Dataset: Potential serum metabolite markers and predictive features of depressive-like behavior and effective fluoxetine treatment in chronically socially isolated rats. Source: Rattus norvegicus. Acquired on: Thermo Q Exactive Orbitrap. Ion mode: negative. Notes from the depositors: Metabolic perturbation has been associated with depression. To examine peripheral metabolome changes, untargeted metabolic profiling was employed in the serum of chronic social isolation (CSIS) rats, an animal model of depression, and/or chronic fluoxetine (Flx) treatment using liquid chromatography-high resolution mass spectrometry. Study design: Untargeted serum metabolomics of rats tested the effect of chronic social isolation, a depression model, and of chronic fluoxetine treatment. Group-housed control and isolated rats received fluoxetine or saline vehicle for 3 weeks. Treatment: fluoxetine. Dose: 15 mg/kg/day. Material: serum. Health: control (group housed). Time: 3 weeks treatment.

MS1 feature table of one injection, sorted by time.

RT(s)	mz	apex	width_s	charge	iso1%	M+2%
915	121.9454	2.1e4	99	-	-	-
915	243.0420	1.9e4	13	-	-	-
918	214.1315	7.5e4	13	-	-	-
918	249.0266	2.0e4	13	-	-	-
918	159.1036	9.9e3	59	-	-	-
922	239.0168	3.5e5	16	-	-	-
922	247.0308	2.2e5	16	-	-	-
922	243.0237	1.7e5	16	-	-	-
922	283.1047	1.3e5	13	-	-	-
922	71.0139	1.1e5	50	-	-	-
922	260.9983	4.0e4	16	-	-	-
922	254.1124	3.6e4	13	-	-	-
922	241.0127	3.6e4	13	-	-	-
922	194.1396	3.1e4	13	-	-	-
922	269.0127	2.8e4	13	-	-	-
922	211.9141	2.2e4	102	-	-	-
922	265.0054	1.9e4	13	-	-	-
922	175.0062	1.1e4	40	-	-	-
922	147.9430	9.3e3	66	-	-	-
925	187.1208	1.5e5	13	-	-	-
925	131.0838	2.3e4	13	-	-	-
925	166.0631	1.1e4	36	-	-	-
928	235.9264	1.1e5	39	-	-	-
928	257.1258	8.2e4	13	-	-	-
928	197.9638	2.6e4	106	-	-	-
928	242.1151	2.6e4	13	-	-	-
928	122.0737	1.5e4	23	-	-	-
928	258.1821	1.4e4	13	-	-	-
928	240.9112	1.2e4	92	-	-	-
932	213.0999	4.5e4	13	-	-	-
932	153.0316	1.2e4	214	-	-	-
932	204.0485	8.5e3	46	-	-	-
935	129.0571	3.4e5	46	-	-	-
935	160.8979	3.1e4	142	-	-	-
935	89.0075	1.4e4	136	-	-	-
935	238.9320	8.7e3	46	-	-	-
938	132.8691	4.0e5	40	-	-	-
938	244.1304	6.2e4	20	-	-	-
938	144.9605	3.1e4	129	-	-	-
938	284.1616	2.9e4	30	-	-	-
938	218.9827	9.5e3	56	-	-	-
938	240.9468	8.8e3	119	-	-	-
938	163.9092	8.5e3	30	-	-	-
938	266.1122	8.4e3	17	-	-	-
942	101.0254	3.3e5	53	-	-	-
942	302.1469	2.2e5	13	-	-	-
942	89.0472	6.7e4	33	-	-	-
942	157.8730	3.9e4	56	-	-	-
942	89.0151	3.3e4	23	-	-	-
942	213.9111	1.8e4	99	-	-	-
942	324.1289	1.4e4	13	-	-	-
942	77.0156	1.1e4	30	-	-	-
945	186.1255	2.4e5	17	-	-	-
945	172.1101	2.4e5	17	1	7	-
945	145.0994	1.0e5	17	-	-	-
945	89.0137	2.5e4	33	-	-	-
945	112.9910	1.8e4	43	-	-	-
945	118.0605	1.0e4	56	-	-	-
945	234.9549	9.8e3	96	-	-	-
945	334.8799	9.1e3	33	-	-	-
945	178.9782	9.0e3	76	-	-	-
945	110.0010	8.4e3	36	-	-	-
948	75.0090	4.0e5	73	-	-	-
948	160.8430	3.9e5	17	-	-	-
948	164.8370	1.2e5	17	-	-	-
948	201.1252	8.6e4	13	-	-	-
948	178.9212	7.1e4	76	-	-	-
948	214.8976	3.0e4	33	-	-	-
948	158.8477	2.9e4	17	-	-	-
948	180.9183	2.2e4	43	-	-	-
948	141.8691	1.9e4	23	-	-	-
948	216.8945	1.8e4	36	-	-	-
948	183.8491	1.4e4	30	-	-	-
948	161.8767	1.4e4	27	-	-	-
948	98.9652	1.4e4	26	-	-	-
948	207.9191	9.2e3	36	-	-	-
948	122.8996	9.1e3	66	-	-	-
952	126.9372	4.3e5	53	-	-	-
952	162.8401	3.6e5	17	-	-	-
952	231.9319	1.9e5	86	-	-	-
952	118.9054	1.8e5	66	-	-	-
952	203.1044	1.2e5	13	-	-	-
952	187.8617	8.4e4	17	-	-	-
952	98.9567	6.3e4	17	-	-	-
952	189.8589	5.4e4	17	-	-	-
952	188.9499	4.9e4	109	-	-	-
952	202.1204	4.6e4	10	-	-	-
952	164.9484	4.3e4	17	-	-	-
952	297.1203	3.7e4	10	-	-	-
952	187.9426	3.5e4	46	-	-	-
952	159.8796	3.0e4	13	-	-	-
952	196.8855	2.3e4	13	-	-	-
952	232.9318	1.8e4	69	-	-	-
952	186.9302	1.8e4	13	-	-	-
952	152.8961	1.5e4	13	-	-	-
952	208.9743	1.4e4	13	-	-	-
952	191.8559	1.3e4	20	-	-	-
952	191.9292	1.3e4	106	-	-	-
952	121.0421	1.1e4	219	-	-	-
952	270.1458	9.3e3	17	-	-	-
952	181.9385	9.2e3	17	-	-	-
955	274.1407	3.9e5	16	1	12	-
955	187.1208	3.3e5	23	1	9	-
958	229.9526	1.7e4	49	-	-	-
958	115.9221	1.2e4	86	-	-	-
958	262.9894	8.8e3	40	-	-	-
961	61.9883	5.6e5	36	-	-	-
961	137.0362	4.3e4	13	-	-	-
961	203.9372	2.6e4	673	-	-	-
961	243.9585	1.4e4	23	-	-	-
961	84.9436	1.3e4	132	-	-	-
961	186.0464	1.1e4	23	-	-	-
965	192.9333	1.1e4	56	-	-	-
965	141.0569	1.1e4	43	-	-	-
965	158.0470	9.5e3	46	-	-	-
965	164.0476	9.4e3	33	-	-	-
968	331.1136	5.5e5	16	1	16	-
968	222.0500	4.3e5	16	1	7	-
968	162.0711	4.3e5	16	-	-	-
968	318.1427	4.0e5	16	-	-	-
968	137.0368	3.2e5	10	-	-	-
968	135.0312	2.6e5	36	-	-	-
968	253.9871	2.2e5	16	1	8	-
968	162.0773	2.0e5	16	-	-	-
968	217.0582	1.9e5	16	1	6	-
968	147.0311	1.9e5	16	1	6	-
968	118.0425	1.7e5	13	-	-	-
968	118.0816	1.7e5	16	-	-	-
968	133.0155	1.5e5	16	-	-	-
968	136.0528	1.5e5	16	-	-	-
968	93.0466	1.2e5	16	-	-	-
968	145.0515	8.2e4	20	-	-	-
968	363.0507	7.9e4	13	-	-	-
968	100.0576	7.6e4	10	-	-	-
968	282.0051	7.4e4	16	-	-	-
968	231.0611	7.3e4	16	-	-	-
968	108.0580	6.8e4	13	-	-	-
968	268.0551	5.4e4	16	-	-	-
968	274.0115	5.4e4	16	-	-	-
968	109.0420	4.4e4	16	-	-	-
968	262.9980	4.4e4	16	-	-	-
968	244.0939	4.1e4	13	-	-	-
968	165.0787	3.9e4	13	-	-	-
968	209.9978	3.7e4	16	-	-	-
968	129.0207	3.7e4	112	-	-	-
968	192.0367	2.5e4	13	-	-	-
968	112.9894	2.2e4	39	-	-	-
968	127.0532	1.5e4	23	-	-	-
968	171.0671	1.5e4	23	-	-	-
968	252.0297	1.4e4	13	-	-	-
968	88.9887	1.4e4	43	-	-	-
968	171.1035	1.3e4	26	-	-	-
968	94.0395	1.3e4	63	-	-	-
968	189.0411	1.2e4	26	-	-	-
968	303.2325	1.1e4	86	-	-	-
971	129.0570	3.4e5	36	-	-	-
971	340.1246	1.8e5	16	-	-	-
971	154.1136	6.7e4	13	-	-	-
971	190.0396	6.1e4	16	-	-	-
971	294.9898	5.5e4	16	-	-	-
971	399.1006	4.8e4	16	-	-	-
971	508.1648	4.8e4	13	-	-	-
971	212.0214	4.4e4	20	-	-	-
971	284.0022	3.7e4	13	-	-	-
971	226.0700	3.7e4	16	-	-	-
971	176.0572	3.6e4	23	-	-	-
971	317.9634	3.5e4	13	-	-	-
971	89.0180	2.7e4	30	-	-	-
971	216.1357	2.5e4	16	-	-	-
971	372.0617	2.5e4	13	-	-	-
971	115.0050	2.2e4	20	-	-	-
971	315.9663	1.9e4	16	-	-	-
971	214.0183	1.6e4	20	-	-	-
971	176.0450	1.4e4	20	-	-	-
971	408.1120	1.4e4	13	-	-	-
971	127.0049	1.1e4	29	-	-	-
971	103.0047	1.1e4	33	-	-	-
971	775.8636	1.1e4	29	-	-	-
971	146.0258	1.0e4	43	-	-	-
971	89.0068	1.0e4	36	-	-	-
971	233.9305	9.5e3	99	-	-	-
974	239.0401	8.3e4	26	1	14	-
974	89.0344	4.5e4	36	-	-	-
978	75.0090	4.4e5	36	-	-	-
978	126.9372	3.9e5	26	-	-	-
978	89.0478	7.2e4	46	-	-	-
978	260.1250	6.4e4	13	-	-	-
978	266.0757	4.8e4	16	-	-	-
978	248.0511	1.5e4	23	-	-	-
978	77.0155	1.4e4	23	-	-	-
981	174.0028	1.4e5	13	-	-	-
981	132.8690	1.3e5	10	-	-	-
984	201.0387	2.4e5	30	-	-	-
984	269.0877	1.2e5	33	1	13	-
984	309.0790	2.2e4	26	-	-	-
988	173.1131	4.1e5	13	-	-	-
988	173.1114	3.1e5	13	-	-	-
988	369.1979	2.1e5	16	-	-	-
988	319.0345	1.8e5	16	-	-	-
988	132.0809	1.7e5	13	-	-	-
